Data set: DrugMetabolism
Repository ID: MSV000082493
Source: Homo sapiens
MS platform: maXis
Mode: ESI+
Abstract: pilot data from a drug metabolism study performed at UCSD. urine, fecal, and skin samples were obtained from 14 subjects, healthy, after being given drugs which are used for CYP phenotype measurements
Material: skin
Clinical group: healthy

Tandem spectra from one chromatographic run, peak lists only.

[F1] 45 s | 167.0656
<pre>
84.9548;11
102.9655;3
109.0215;3
120.0754;15
125.0532;7
125.9853;6
135.9452;4
135.9975;5
137.0202;3
142.9858;4
151.0353;6
162.0105;3
167.0653;100
</pre>

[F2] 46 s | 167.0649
<pre>
84.9473;17
96.0366;8
104.0510;10
120.0633;9
123.0409;6
125.9823;6
143.0400;7
163.0230;7
165.0527;6
167.0656;100
</pre>

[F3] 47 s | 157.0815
<pre>
97.0266;6
97.0549;6
98.9775;5
99.0402;31
110.0175;6
111.0386;6
128.9439;9
135.9420;7
155.0456;8
157.0811;100
</pre>

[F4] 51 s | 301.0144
<pre>
97.0931;9
142.0816;6
157.0824;24
159.0718;5
169.0457;21
172.9617;9
174.0480;6
184.9461;5
185.0786;14
186.0077;5
186.0878;31
188.9734;6
204.0341;10
219.0401;6
221.0570;100
222.0484;18
223.0571;23
239.0856;7
273.0630;8
289.0296;6
299.0547;10
301.0155;12
</pre>

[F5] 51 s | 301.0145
<pre>
147.0396;5
157.0831;12
168.1024;5
169.0493;20
186.0863;9
189.0146;6
221.0578;100
222.0575;9
223.0527;23
301.0157;5
</pre>

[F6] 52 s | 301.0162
<pre>
136.0546;5
157.0795;8
167.0835;4
169.0477;15
177.0502;4
182.0503;4
185.0467;4
186.0887;21
187.0917;5
210.0214;5
221.0572;100
222.0595;19
223.0499;21
224.0620;5
249.0766;5
257.9802;4
268.0874;5
284.9325;4
301.0139;21
</pre>

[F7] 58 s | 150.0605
<pre>
80.9553;7
105.0282;52
106.0329;14
112.9454;12
127.0331;15
131.9915;9
150.0605;100
</pre>

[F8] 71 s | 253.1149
<pre>
121.0359;16
159.0793;6
163.0937;4
166.0797;18
195.0664;7
217.0673;7
219.2121;9
229.0154;5
234.9382;5
235.1038;83
236.1122;12
237.2149;9
245.0161;4
253.1170;100
</pre>

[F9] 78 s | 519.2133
<pre>
146.0532;6
175.0283;5
178.9852;5
185.0778;5
188.0682;50
189.0705;16
205.0958;100
209.1292;7
233.0919;5
281.1392;5
288.8975;6
296.8417;6
337.1041;35
338.1082;8
343.9871;7
387.9718;7
404.9602;7
433.8969;6
461.2533;7
479.4169;10
503.1849;6
517.2797;5
</pre>

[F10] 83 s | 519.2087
<pre>
149.0570;15
159.0688;8
188.0681;100
205.0934;69
206.1002;11
225.0379;14
245.0774;5
293.2072;5
297.1485;7
337.1046;33
338.1160;8
347.0370;9
348.9198;9
356.1931;8
362.9860;5
384.0288;6
413.0388;5
439.0083;6
441.1234;8
462.9148;6
492.8558;6
510.1064;6
</pre>

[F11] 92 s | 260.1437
<pre>
86.0915;23
104.0518;8
105.0266;7
125.1011;19
127.1056;7
130.0466;10
132.0986;45
133.0999;7
143.0995;12
161.0052;8
162.0790;12
171.0835;34
180.0876;100
187.0473;8
190.0398;7
209.0398;7
210.8777;8
215.0219;8
230.9737;7
231.0809;17
243.0371;9
244.1174;9
</pre>

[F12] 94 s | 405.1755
<pre>
151.0406;6
163.0786;16
179.0791;7
195.0214;6
199.0668;10
217.0741;9
221.0660;6
235.0804;5
245.0688;100
246.0740;10
263.0815;55
264.0867;8
284.8733;6
291.0518;5
298.0340;5
323.1424;7
324.1133;7
331.0493;5
337.0343;7
341.1651;12
345.1425;5
359.1733;32
</pre>

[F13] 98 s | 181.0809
<pre>
84.9517;4
107.9394;6
111.9406;5
123.0395;8
123.9605;5
141.9350;5
141.9545;7
145.9415;6
151.0264;4
159.9469;6
159.9664;9
163.0291;9
165.0802;5
179.0234;5
181.0806;100
</pre>

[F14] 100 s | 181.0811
<pre>
84.9548;3
93.0683;4
113.9585;5
123.0415;4
141.9669;5
159.9672;11
165.0866;3
171.0859;4
172.0848;5
181.0815;100
</pre>

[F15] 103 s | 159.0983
<pre>
81.0586;8
89.9422;10
95.0801;6
97.0078;8
97.0595;42
105.0636;8
106.9966;15
108.9891;8
113.0943;22
123.0582;8
123.0750;6
125.0009;13
126.0043;12
141.0649;12
141.0865;100
142.0894;7
159.0980;14
</pre>

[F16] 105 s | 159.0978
<pre>
83.0793;8
93.0138;11
95.0861;14
97.0617;24
106.9860;18
107.9455;6
112.0259;13
113.0932;6
114.9579;8
123.0777;27
128.9484;13
141.0888;100
141.9578;7
142.0880;13
159.0990;7
</pre>

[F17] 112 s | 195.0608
<pre>
82.0435;5
95.0822;5
135.0380;5
141.0562;8
144.9573;9
172.0389;14
177.1337;8
177.9888;8
181.0500;5
185.0908;6
195.0586;100
</pre>

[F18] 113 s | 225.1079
<pre>
109.0980;4
111.0406;5
114.9564;6
116.0670;9
121.0987;8
153.0826;5
180.0429;5
202.9839;7
203.0527;6
204.0133;7
207.0929;5
214.0332;6
225.1098;100
</pre>

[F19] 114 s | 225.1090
<pre>
105.0287;7
134.9989;7
145.0995;7
156.9810;7
157.9805;7
170.9592;7
171.0936;9
172.9338;6
175.0673;10
178.1420;7
184.9598;7
192.0639;5
196.0581;7
207.0928;18
223.0876;6
225.1087;100
</pre>

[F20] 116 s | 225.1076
<pre>
81.0259;6
117.0335;7
121.0908;4
137.0561;6
153.0905;4
165.0804;8
167.0298;6
167.1022;5
171.0029;8
176.9558;6
183.0193;7
185.0404;5
192.0919;4
193.0522;5
195.1092;6
202.0149;5
206.9974;10
207.1366;12
208.1030;4
225.1063;100
</pre>

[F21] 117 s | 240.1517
<pre>
89.0536;100
105.0261;14
113.0569;7
115.0718;7
119.0477;14
133.0819;99
134.0852;20
137.0495;11
151.0578;7
151.0951;21
155.0686;9
160.0491;8
163.0745;23
165.0830;10
177.1043;16
181.0350;17
183.0196;12
195.1241;13
195.1740;7
202.0446;7
205.1203;9
207.0714;7
</pre>

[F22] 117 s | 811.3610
<pre>
222.0930;7
265.0673;8
267.1097;10
315.0134;9
327.0624;9
413.1872;10
452.1192;7
462.9249;7
473.2069;7
476.1308;8
520.4427;9
525.7101;7
544.9542;8
579.0397;7
584.1639;10
670.8552;7
683.3118;8
711.6385;8
722.1218;7
745.1508;8
771.6629;9
811.3615;100
</pre>

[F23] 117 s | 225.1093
<pre>
86.0898;10
89.0516;6
105.0271;8
128.9836;5
145.0445;6
153.0585;9
165.0340;7
167.0690;7
177.1007;8
179.1094;7
182.9480;7
187.0168;10
188.0670;6
188.9914;5
196.0938;7
197.1249;13
202.9764;8
204.9681;6
207.0674;7
207.0879;7
225.1085;100
</pre>

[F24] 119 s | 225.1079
<pre>
105.0292;8
111.9795;4
130.0820;5
147.0267;4
155.0699;3
165.0580;9
165.0943;3
182.9810;4
191.0700;4
207.0980;12
209.1894;6
210.1465;5
225.1086;100
</pre>

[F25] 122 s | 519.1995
<pre>
97.0198;8
99.0750;8
115.0431;9
205.0730;12
221.0960;7
224.0325;8
227.1012;7
233.0747;8
269.9942;7
285.0605;8
287.0150;8
323.9356;7
337.1033;100
338.1116;18
344.0021;8
372.1330;7
376.0566;8
403.0742;7
410.2033;8
418.0274;8
486.1538;8
494.0396;8
</pre>

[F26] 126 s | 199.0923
<pre>
95.0435;12
107.0793;10
121.0609;10
139.0758;7
149.0583;5
162.0889;6
163.0700;7
164.0831;6
166.0582;7
168.0986;14
169.0710;7
179.0627;8
181.0468;9
181.0841;77
181.9812;6
182.0798;8
183.0947;12
193.0365;6
199.0906;100
</pre>

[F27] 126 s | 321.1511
<pre>
139.0369;3
157.1167;3
161.0513;3
174.1059;3
216.0660;4
233.0932;3
243.1087;3
253.0748;3
254.0779;3
303.1034;3
303.1408;61
304.1433;11
315.0465;3
319.1258;7
319.1681;3
321.1518;100
</pre>

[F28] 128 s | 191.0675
<pre>
111.0010;6
117.0647;7
118.0766;6
127.0730;10
130.0541;5
133.0539;7
144.0972;100
145.0882;6
149.0421;6
150.0110;5
155.0881;7
155.1107;10
157.0950;6
</pre>

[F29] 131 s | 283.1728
<pre>
89.0535;56
133.0819;100
147.0417;5
177.1102;37
179.1169;7
195.1161;13
239.1491;6
241.0339;5
242.0775;5
251.0809;13
265.1390;9
266.1065;5
283.1688;76
</pre>

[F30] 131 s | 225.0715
<pre>
81.0658;6
105.0325;4
107.0779;5
109.0951;6
121.0972;6
137.0440;5
137.1311;5
151.0702;4
153.0810;4
173.1160;5
181.0696;4
189.0919;5
190.1139;4
191.1424;4
192.0522;5
197.0103;5
207.1015;8
208.1058;6
209.1115;4
223.0534;5
223.0932;9
225.0727;100
</pre>

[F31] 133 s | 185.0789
<pre>
81.0659;6
85.0589;6
99.0762;12
111.0403;8
125.0552;35
125.0933;6
127.0342;6
127.0703;6
139.0732;7
141.0857;6
144.9280;7
146.9551;6
149.0924;10
153.0507;77
154.0597;59
160.0350;6
160.0721;6
160.9678;6
169.0956;6
170.0535;7
176.0126;8
185.0774;100
</pre>

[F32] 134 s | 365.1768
<pre>
151.0695;2
167.0625;4
177.0887;2
183.0562;2
185.0796;4
191.0793;3
192.1344;2
193.0830;2
203.0726;2
209.0411;3
243.1168;4
259.1001;2
264.0765;3
287.1204;2
303.0358;2
323.2018;2
324.2030;7
345.1500;3
347.1685;35
349.1630;2
363.1617;3
365.1763;100
</pre>

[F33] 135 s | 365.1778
<pre>
123.0552;4
155.0688;4
155.1119;3
167.0887;3
183.0499;4
185.1302;3
186.0835;4
218.0873;3
223.1467;3
251.1287;3
255.0991;5
259.0562;3
264.0439;3
270.0669;4
286.1387;4
299.0917;3
328.1548;3
347.1245;4
347.1670;46
348.1734;4
363.1622;7
365.1764;100
</pre>

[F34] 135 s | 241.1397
<pre>
83.0433;7
95.0401;9
96.0465;7
98.0521;6
109.0244;7
116.9578;5
135.0525;8
143.1027;6
161.0921;6
181.0375;8
181.0911;8
183.0939;12
190.0891;9
196.1044;6
199.0272;8
201.0172;6
208.0098;6
217.0366;6
219.0463;10
225.1322;7
234.0986;8
241.1390;100
</pre>

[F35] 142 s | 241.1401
<pre>
97.0584;4
126.0507;30
127.0994;8
132.0980;6
137.0895;5
141.0615;4
145.0930;4
161.1003;5
163.0726;4
163.1022;4
177.0980;17
180.0952;8
194.1143;4
195.1334;4
197.1295;6
199.0650;4
220.0820;5
221.0580;5
223.1054;38
231.0656;5
237.1000;4
241.1384;100
</pre>

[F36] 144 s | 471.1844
<pre>
155.0717;4
181.0439;3
182.0896;3
209.0809;4
210.0797;3
225.0715;3
234.0807;4
235.0943;4
243.0883;5
247.1399;2
265.1369;3
277.1025;2
281.1376;5
282.1389;3
283.1115;5
283.1497;30
284.1522;3
306.0938;3
318.0904;2
440.1691;3
469.1741;3
471.1830;100
</pre>

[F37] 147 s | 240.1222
<pre>
123.1151;4
126.0503;3
127.0701;5
140.9533;4
148.9965;4
149.0561;5
156.0694;4
163.0712;15
167.0149;4
177.0050;4
179.0661;5
181.0843;5
194.0402;5
203.1171;6
207.0307;4
222.0828;4
223.0872;4
223.1290;5
224.0976;4
224.1248;5
231.0531;4
240.1205;100
</pre>

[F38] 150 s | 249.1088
<pre>
83.0806;18
93.0688;6
111.0773;9
113.0574;5
126.0549;6
139.1075;8
157.0832;21
158.0867;7
159.0771;12
163.1129;6
175.0935;9
176.0966;7
177.0662;6
191.0670;6
204.0751;11
213.1096;34
227.1007;10
231.1114;13
232.1066;6
232.1216;10
241.0110;6
249.1116;100
</pre>

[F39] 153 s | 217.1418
<pre>
79.0482;7
81.0647;6
87.0370;6
97.0943;8
101.0563;6
101.0918;7
105.0242;9
116.1210;6
125.0946;16
146.0543;8
149.0952;6
175.0524;8
175.0702;7
183.0570;6
183.0992;7
197.0103;7
201.1079;8
203.1066;8
204.0606;10
211.0603;7
213.0407;9
217.1416;100
</pre>

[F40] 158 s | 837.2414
<pre>
156.0067;16
249.1115;10
267.1197;6
285.0197;100
286.0231;16
287.0172;36
288.0184;5
</pre>

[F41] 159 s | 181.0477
<pre>
109.0582;4
119.0865;2
125.0550;3
142.0224;2
149.0390;3
158.9575;2
159.0655;5
162.0592;5
163.0721;3
164.0672;2
167.0566;3
179.0630;3
181.0459;100
</pre>

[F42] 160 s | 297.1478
<pre>
93.0651;8
123.0379;9
131.0464;16
133.0612;39
139.0469;31
177.0901;11
181.0457;27
191.1049;15
199.0776;13
211.0711;23
213.0937;8
219.0755;10
223.0762;20
225.0888;10
237.0913;22
251.1048;9
253.1234;9
258.0780;12
279.1387;75
280.1454;23
295.1653;62
297.1508;100
</pre>

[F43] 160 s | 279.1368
<pre>
107.0446;18
128.0591;19
133.0637;10
143.1030;13
165.0705;13
185.0953;14
189.1062;10
199.0759;22
202.0792;11
211.0705;23
217.1206;11
220.0859;11
223.0674;28
224.0722;16
225.0879;26
227.1252;22
237.0931;21
245.1471;17
258.0810;49
263.1361;100
267.0875;30
268.0805;11
</pre>

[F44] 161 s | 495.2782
<pre>
121.0250;6
147.0479;3
163.0703;2
177.0872;2
181.0531;2
190.0949;2
219.1003;25
220.1035;4
233.0712;2
236.1344;2
237.1103;3
247.0974;4
251.1219;4
265.1073;5
265.1404;4
267.1177;2
267.1555;14
297.1440;4
313.1381;2
314.1471;2
359.1572;2
495.2784;100
</pre>

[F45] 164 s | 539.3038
<pre>
89.0564;1
111.0403;1
182.0525;1
267.1557;18
268.1537;2
279.1150;1
285.1275;3
293.0992;1
293.1334;4
295.1650;2
301.1125;1
307.1198;1
319.1170;2
329.0724;1
359.6527;1
404.1955;1
409.0850;2
410.0893;1
419.1752;1
503.3042;1
537.3098;1
539.3039;100
</pre>

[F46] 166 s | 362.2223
<pre>
80.0498;19
89.0545;100
102.0631;46
105.0658;10
107.0670;9
111.0672;8
124.0762;42
133.0813;71
142.0900;11
146.0926;11
155.0994;27
163.0718;23
164.0999;10
167.0679;19
168.1044;13
177.1089;79
181.0879;11
214.1413;11
221.1402;11
327.1656;13
343.6888;9
354.2425;12
</pre>

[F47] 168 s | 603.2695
<pre>
227.0595;5
245.0683;13
263.0804;11
415.1642;100
416.1671;21
</pre>

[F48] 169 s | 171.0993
<pre>
81.0646;8
83.0791;23
93.0657;5
97.0950;69
101.0888;4
107.0794;15
125.0919;100
126.0964;4
135.0839;4
143.0996;5
153.0906;5
171.0953;10
</pre>

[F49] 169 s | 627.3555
<pre>
177.0550;2
181.0484;5
209.0807;2
279.1351;2
283.1541;2
331.1664;2
337.1026;3
341.1525;2
353.1824;2
365.1346;3
365.1874;2
383.1900;2
437.1485;3
438.1555;2
441.1319;2
455.2427;2
623.0312;2
624.0315;24
625.0179;3
625.2332;3
625.3156;3
627.3546;100
</pre>

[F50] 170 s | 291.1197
<pre>
136.0563;2
169.0774;2
176.0765;3
183.1321;2
184.0734;4
207.0522;3
208.1053;2
209.0388;2
212.0456;3
233.0852;2
235.1725;2
237.0869;2
239.1409;2
250.0354;3
253.1123;3
253.1795;2
255.0846;3
260.1150;3
270.1459;3
273.0727;2
273.1964;3
291.1196;100
</pre>

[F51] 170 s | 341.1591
<pre>
111.0394;5
153.0524;12
153.0859;6
156.0738;6
163.0709;20
164.0751;10
169.0455;100
170.0539;91
172.0629;5
177.1237;7
179.0632;6
181.0431;14
207.1118;5
291.1218;19
305.1361;6
322.1740;5
323.1501;5
324.1585;6
339.1054;10
339.1790;24
339.2093;14
341.1615;28
</pre>

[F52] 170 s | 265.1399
<pre>
102.0635;1
119.0813;1
121.0478;1
163.1100;1
163.1767;1
167.1059;1
185.1145;1
191.0643;1
191.1056;1
205.1565;1
207.1019;1
207.1378;2
209.1143;7
210.1171;1
238.0993;1
241.0373;1
244.0570;1
248.1350;1
249.1485;4
255.0857;1
263.1253;3
265.1400;100
</pre>

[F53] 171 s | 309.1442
<pre>
273.1227;6
291.1328;100
292.1360;16
307.1507;58
309.1445;64
</pre>

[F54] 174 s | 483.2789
<pre>
89.0543;100
90.0561;23
111.0669;12
124.0773;17
133.0829;60
144.0739;54
166.0887;22
177.1095;51
188.1007;49
194.0685;13
210.1151;30
223.1153;15
225.1425;13
276.1543;18
283.1517;18
283.1682;21
337.1060;12
384.0710;13
466.2949;13
480.2561;15
481.2404;50
481.2780;64
</pre>

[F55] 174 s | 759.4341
<pre>
125.0550;2
131.0847;3
151.0729;2
175.1147;2
193.1243;3
194.1028;2
209.1259;2
333.1974;2
351.2125;2
367.2032;2
369.2113;3
393.2272;2
417.1598;4
425.1252;2
477.2863;2
547.1218;3
557.3398;2
595.7208;2
651.7394;2
748.0358;2
755.4584;2
759.4329;100
</pre>

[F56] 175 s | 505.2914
<pre>
89.0544;61
133.0820;100
144.0735;27
155.1012;16
163.0705;14
166.0884;71
177.1095;49
178.1101;14
188.1015;62
199.1224;23
210.1165;32
211.1671;18
221.1333;23
232.1263;33
233.0769;24
254.1415;22
267.1513;12
293.1337;11
296.1233;11
461.2792;9
503.2616;15
505.2853;13
</pre>

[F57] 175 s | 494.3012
<pre>
80.0486;26
89.0538;100
124.0757;16
133.0814;88
134.0853;14
155.0974;32
166.0872;12
168.1110;9
177.1106;63
188.1013;16
195.0978;9
221.1356;28
233.0762;38
243.1478;17
265.1594;10
281.1360;14
283.1530;36
284.1523;9
303.0304;15
483.2759;9
491.2171;10
491.2596;11
</pre>

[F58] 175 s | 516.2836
<pre>
87.0396;2
119.0854;2
133.0815;6
135.1149;2
144.0743;3
177.1061;4
193.1581;3
210.1141;4
211.1661;14
212.1682;2
233.0769;6
276.1560;2
305.1402;4
307.1104;4
307.1526;8
309.1656;5
505.2937;9
505.7986;2
513.2717;8
513.3147;2
513.7729;6
516.2837;100
</pre>

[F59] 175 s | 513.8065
<pre>
89.0540;32
133.0823;67
135.1145;37
144.0764;65
166.0856;41
177.1098;42
188.1043;40
191.1395;38
210.1151;36
211.1687;64
233.0749;100
261.1354;32
298.1685;34
303.1212;45
305.1289;55
307.1102;37
493.2591;31
505.3013;65
505.7935;57
511.2771;31
512.2415;37
512.2719;35
</pre>

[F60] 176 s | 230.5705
<pre>
105.0290;100
106.0291;6
145.0144;12
149.0569;25
150.0599;16
160.9877;16
163.0241;19
178.9980;26
181.0355;8
197.0106;37
207.0504;24
215.0201;38
225.0633;12
</pre>

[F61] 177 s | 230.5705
<pre>
105.0288;100
145.0125;6
149.0563;14
150.0599;18
160.9880;10
163.0242;17
179.0000;16
181.0364;10
197.0098;37
207.0523;23
215.0215;31
225.0617;9
</pre>

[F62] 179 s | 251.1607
<pre>
109.0965;3
125.0866;3
129.0902;4
149.0577;4
149.0977;4
152.0404;5
161.0921;7
180.0601;7
191.0725;4
192.0859;4
202.0323;5
204.0518;6
204.1043;4
205.0768;4
223.1368;4
232.0734;3
233.1299;4
237.0662;4
241.1313;6
244.0864;3
247.0824;4
251.1618;100
</pre>

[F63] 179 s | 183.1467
<pre>
123.0745;7
125.0542;5
137.1227;6
155.0747;5
156.1357;100
161.9695;5
162.0995;5
165.1232;6
170.0603;4
</pre>
